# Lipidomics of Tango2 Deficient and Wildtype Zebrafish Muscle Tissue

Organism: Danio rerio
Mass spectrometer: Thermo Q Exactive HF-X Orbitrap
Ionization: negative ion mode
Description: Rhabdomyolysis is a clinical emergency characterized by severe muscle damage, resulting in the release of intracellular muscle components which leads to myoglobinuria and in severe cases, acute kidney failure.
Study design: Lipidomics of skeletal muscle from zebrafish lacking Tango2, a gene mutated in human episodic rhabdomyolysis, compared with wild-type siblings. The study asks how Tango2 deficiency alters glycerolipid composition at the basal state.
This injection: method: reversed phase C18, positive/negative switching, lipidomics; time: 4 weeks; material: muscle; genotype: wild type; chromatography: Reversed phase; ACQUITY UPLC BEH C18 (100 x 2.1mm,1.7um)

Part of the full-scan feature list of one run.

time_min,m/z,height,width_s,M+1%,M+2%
0.19,851.106,2.1e5,10,-,-
0.33,218.913,5.0e5,14,-,-
0.33,863.613,4.2e5,10,-,-
0.35,861.615,2.2e5,9,-,-
0.38,218.922,3.0e5,28,-,-
0.42,861.055,2.4e5,19,-,-
0.42,387.024,2.2e5,58,-,-
0.49,863.528,1.0e6,11,36,-
0.49,862.529,3.0e5,10,-,-
0.52,863.635,2.4e5,10,-,-
0.52,1666.965,2.1e5,16,-,-
0.54,226.971,2.5e5,20,-,-
0.62,391.000,2.6e5,33,-,-
0.62,822.083,2.2e5,9,-,-
0.64,863.556,5.9e5,8,-,-
0.66,461.003,2.5e5,28,-,-
0.69,862.605,9.5e5,11,37,-
0.69,203.832,2.2e5,26,-,-
0.73,861.604,2.2e5,27,-,-
0.78,218.911,5.2e5,7,-,-
0.78,862.543,3.0e5,27,-,-
0.78,1666.957,2.2e5,16,-,-
0.85,864.518,2.9e5,24,-,-
0.88,862.519,2.5e5,20,-,-
0.92,560.042,2.6e5,21,-,-
0.95,249.978,2.9e5,16,-,-
0.97,220.845,2.5e5,36,-,-
0.99,431.011,2.6e5,13,-,-
0.99,420.990,2.4e5,7,-,-
1.02,862.612,1.1e6,15,-,-
1.02,1566.968,2.3e5,23,-,-
1.07,796.084,2.2e5,16,-,-
1.09,207.837,2.2e6,6,-,-
1.09,209.834,7.2e5,6,-,-
1.09,863.505,6.9e5,10,-,-
1.13,547.296,1.6e6,6,-,-
1.13,569.282,6.7e5,12,-,-
1.13,242.080,6.5e5,5,-,-
1.15,667.277,3.4e6,5,-,-
1.15,553.284,3.2e6,6,25,-
1.15,514.286,3.2e6,9,38,-
1.15,527.270,3.2e6,6,36,-
1.15,656.317,3.0e6,5,-,-
1.15,1159.524,2.9e6,5,-,-
1.15,489.327,2.5e6,5,-,-
1.15,1180.688,2.5e6,4,-,-
1.15,218.912,2.4e6,8,-,-
1.15,1161.526,2.0e6,4,-,-
1.15,1143.550,1.9e6,4,-,-
1.15,414.071,1.6e6,5,-,-
1.15,752.234,1.6e6,5,-,-
1.15,791.384,1.6e6,4,-,-
1.15,234.064,1.6e6,9,-,-
1.15,470.263,1.4e6,12,-,-
1.15,248.961,1.3e6,5,-,-
1.15,1083.578,1.0e6,5,-,-
1.15,268.071,1.0e6,6,-,-
1.15,759.444,9.3e5,6,-,-
1.15,597.275,9.2e5,10,-,-
1.17,683.250,3.4e6,6,45,-
1.17,1194.680,2.7e6,8,77,-
1.17,335.061,1.8e6,5,-,-
1.17,285.146,1.5e6,6,-,-
1.17,648.381,1.3e6,6,-,-
1.17,218.906,1.2e6,10,-,-
1.17,420.126,1.0e6,5,-,-
1.17,271.119,9.1e5,16,-,-
1.17,277.130,8.8e5,6,-,-
1.17,481.230,8.8e5,16,-,-
1.17,635.254,7.9e5,5,-,-
1.17,609.314,7.2e5,14,-,-
1.17,361.151,7.2e5,16,-,-
1.19,333.156,1.7e6,17,-,-
1.19,407.193,1.7e6,16,-,-
1.19,569.258,1.4e6,10,-,-
1.19,561.256,1.3e6,13,-,-
1.19,433.208,1.2e6,8,-,-
1.19,699.225,1.0e6,11,-,-
1.19,493.231,9.9e5,18,-,-
1.19,653.341,9.6e5,15,-,-
1.19,597.314,9.5e5,13,-,-
1.19,285.135,8.7e5,18,-,-
1.19,539.271,8.7e5,14,-,-
1.19,1177.502,8.5e5,5,-,-
1.19,593.283,8.3e5,20,-,-
1.19,559.278,8.2e5,15,-,-
1.19,507.245,8.0e5,12,-,-
1.19,807.364,8.0e5,5,-,-
1.19,343.140,7.9e5,14,-,-
1.19,563.272,7.4e5,16,-,-
1.19,613.310,7.2e5,14,-,-
1.22,431.230,2.8e6,13,-,-
1.22,391.199,2.3e6,15,-,-
1.22,299.151,2.2e6,15,-,-
1.22,387.204,2.0e6,15,-,-
1.22,449.241,2.0e6,13,-,-
1.22,523.278,1.9e6,10,-,-
1.22,315.146,1.8e6,15,-,-
1.22,465.235,1.7e6,16,-,-
1.22,461.240,1.7e6,16,-,-
